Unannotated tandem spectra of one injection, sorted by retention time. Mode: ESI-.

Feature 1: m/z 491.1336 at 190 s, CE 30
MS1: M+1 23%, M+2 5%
151.040 10
230.996 100
433.262 7

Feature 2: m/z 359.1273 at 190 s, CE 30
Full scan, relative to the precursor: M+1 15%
74.025 26
120.012 12
183.971 3
220.096 5
238.108 44
254.085 12
269.056 5
272.095 11
313.048 100
359.129 10

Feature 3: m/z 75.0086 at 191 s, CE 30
72.993 2
75.009 100

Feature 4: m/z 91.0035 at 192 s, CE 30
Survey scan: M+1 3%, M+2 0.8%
44.998 100

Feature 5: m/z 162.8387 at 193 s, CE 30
59.014 1
79.957 1
80.965 2
91.055 4
119.050 1
162.839 100

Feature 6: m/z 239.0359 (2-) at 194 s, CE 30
58.079 3
79.957 55
80.965 100
89.181 3
93.973 4
115.090 3
122.975 7
175.549 4
176.054 43
176.556 7
195.113 3
200.002 10
218.012 4
219.020 34
239.036 10
282.683 3
289.471 3
299.139 8
335.103 4
352.109 9
353.116 9
367.214 4
397.106 13

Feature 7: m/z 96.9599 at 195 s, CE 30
71.036 1
78.959 5
96.960 100

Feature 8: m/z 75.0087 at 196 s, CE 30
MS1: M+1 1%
72.993 1
75.009 100

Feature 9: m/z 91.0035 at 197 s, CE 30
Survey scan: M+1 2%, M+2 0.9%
44.998 100

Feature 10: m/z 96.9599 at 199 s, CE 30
49.994 1
78.959 6
96.960 100

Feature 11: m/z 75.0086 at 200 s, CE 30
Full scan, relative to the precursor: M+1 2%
72.993 1
75.009 100

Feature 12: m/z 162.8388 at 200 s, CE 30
41.998 7
59.014 2
79.957 2
91.055 4
119.050 5
144.045 3
160.040 60
161.043 8
162.839 100

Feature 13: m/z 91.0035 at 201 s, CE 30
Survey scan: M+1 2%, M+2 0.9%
44.998 100

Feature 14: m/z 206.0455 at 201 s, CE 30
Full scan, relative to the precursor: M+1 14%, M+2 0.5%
161.045 9
162.056 19
163.059 100
189.038 8

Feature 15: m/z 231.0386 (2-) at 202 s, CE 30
59.014 4
79.957 100
80.965 93
90.475 4
131.029 6
141.936 7
143.952 6
145.081 4
151.039 25
157.931 9
168.058 34
168.558 4
187.942 6
189.070 7
191.043 6
197.093 7
202.019 10
203.026 21
204.032 7
222.015 5
245.039 4
272.565 4
299.139 6
336.114 4
336.770 4
337.125 18
349.047 5
365.079 11
433.268 4
449.248 4

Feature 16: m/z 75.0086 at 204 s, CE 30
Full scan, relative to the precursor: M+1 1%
72.993 1
75.009 100

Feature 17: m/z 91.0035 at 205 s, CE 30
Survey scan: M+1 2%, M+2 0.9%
44.998 100

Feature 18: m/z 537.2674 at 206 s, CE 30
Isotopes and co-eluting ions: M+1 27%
187.109 4
188.119 3
232.109 32
245.140 7
263.150 3
289.129 4
324.169 4
392.230 9
405.262 7
449.251 100
493.278 9

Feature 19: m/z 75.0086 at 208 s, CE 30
72.993 1
75.009 100

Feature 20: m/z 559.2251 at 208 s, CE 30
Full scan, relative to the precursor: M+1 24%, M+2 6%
128.035 100
188.056 3
239.067 26
241.119 27
281.078 4
352.150 15
370.162 12
541.212 6
559.222 28

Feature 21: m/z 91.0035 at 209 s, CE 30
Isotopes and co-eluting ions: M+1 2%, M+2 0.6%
44.998 100

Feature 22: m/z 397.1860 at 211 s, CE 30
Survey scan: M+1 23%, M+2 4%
61.988 4
79.957 5
80.965 10
162.021 4
243.139 5
261.117 5
316.127 4
335.185 77
337.202 6
353.195 10
379.175 100

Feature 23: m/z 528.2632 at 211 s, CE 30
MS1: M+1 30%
68.881 1
79.957 1
80.965 1
205.905 1
212.001 1
272.257 1
281.162 1
528.263 100

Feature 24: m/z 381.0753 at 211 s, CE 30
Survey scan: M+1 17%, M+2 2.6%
79.957 28
80.965 19
130.051 6
213.110 5
241.093 5
255.113 38
256.117 100
302.120 4

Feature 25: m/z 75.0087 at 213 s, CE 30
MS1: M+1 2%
72.993 1
75.009 100

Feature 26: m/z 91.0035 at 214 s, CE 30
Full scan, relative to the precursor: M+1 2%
44.998 100

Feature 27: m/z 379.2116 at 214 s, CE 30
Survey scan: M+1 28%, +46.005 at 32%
61.988 1
73.030 1
79.957 1
80.965 4
82.962 1
87.923 1
253.138 1
259.154 1
285.088 1
328.191 1
335.160 2
379.215 100

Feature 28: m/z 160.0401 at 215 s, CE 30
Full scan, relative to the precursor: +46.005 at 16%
59.014 1
71.014 1
73.029 2
79.957 1
85.030 1
141.868 2
160.040 100

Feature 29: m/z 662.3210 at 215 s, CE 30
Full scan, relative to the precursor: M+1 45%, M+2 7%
78.959 1
80.965 5
152.995 1
165.055 2
171.007 1
195.066 2
355.118 2
367.116 3
503.171 1
533.181 2
551.190 1
581.199 2
662.320 100

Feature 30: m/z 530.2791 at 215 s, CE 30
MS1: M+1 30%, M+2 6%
58.917 1
58.921 4
80.965 1
530.278 100

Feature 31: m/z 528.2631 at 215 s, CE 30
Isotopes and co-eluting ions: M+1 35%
80.965 1
285.077 2
490.693 1
492.059 1
528.263 100

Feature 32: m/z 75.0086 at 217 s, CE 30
72.993 2
75.009 100

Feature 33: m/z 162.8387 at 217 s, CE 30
59.014 1
79.957 2
91.055 6
119.050 1
162.839 100

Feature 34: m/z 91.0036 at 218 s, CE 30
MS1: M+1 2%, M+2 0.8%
44.998 100

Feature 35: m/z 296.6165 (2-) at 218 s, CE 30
67.729 1
79.957 2
80.965 2
96.960 6
109.376 1
121.414 1
125.873 1
127.041 1
127.870 1
134.847 1
209.081 1
296.616 100
478.517 1
496.271 3
514.274 1

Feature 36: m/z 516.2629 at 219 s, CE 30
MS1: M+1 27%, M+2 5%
61.988 1
80.965 1
516.263 100

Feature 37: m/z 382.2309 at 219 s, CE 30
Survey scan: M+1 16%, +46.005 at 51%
79.957 8
80.965 6
90.075 1
255.114 6
256.117 24
256.151 2
257.129 16
257.163 1
258.132 1
303.131 1
305.996 1
307.993 2
382.231 100

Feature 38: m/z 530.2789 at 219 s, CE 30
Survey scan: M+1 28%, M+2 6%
58.921 4
530.277 100

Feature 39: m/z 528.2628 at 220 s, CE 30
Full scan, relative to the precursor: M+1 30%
528.051 1
528.093 1
528.261 100
528.429 1
528.471 1

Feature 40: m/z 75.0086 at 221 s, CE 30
72.993 2
75.009 100

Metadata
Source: Mus musculus
Acquired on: Thermo Orbitrap Exploris 120
Preparation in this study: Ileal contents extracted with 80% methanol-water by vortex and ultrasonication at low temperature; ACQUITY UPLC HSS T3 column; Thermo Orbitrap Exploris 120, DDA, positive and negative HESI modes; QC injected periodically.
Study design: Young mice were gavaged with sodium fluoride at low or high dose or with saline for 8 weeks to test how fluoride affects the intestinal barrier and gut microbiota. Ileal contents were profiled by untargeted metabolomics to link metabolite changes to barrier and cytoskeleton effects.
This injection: dose: 0 mg/kg; treatment: saline control (gavage); extract: 80% methanol-water; time: 8 weeks; material: ileal contents; strain: C57BL/6J
Title: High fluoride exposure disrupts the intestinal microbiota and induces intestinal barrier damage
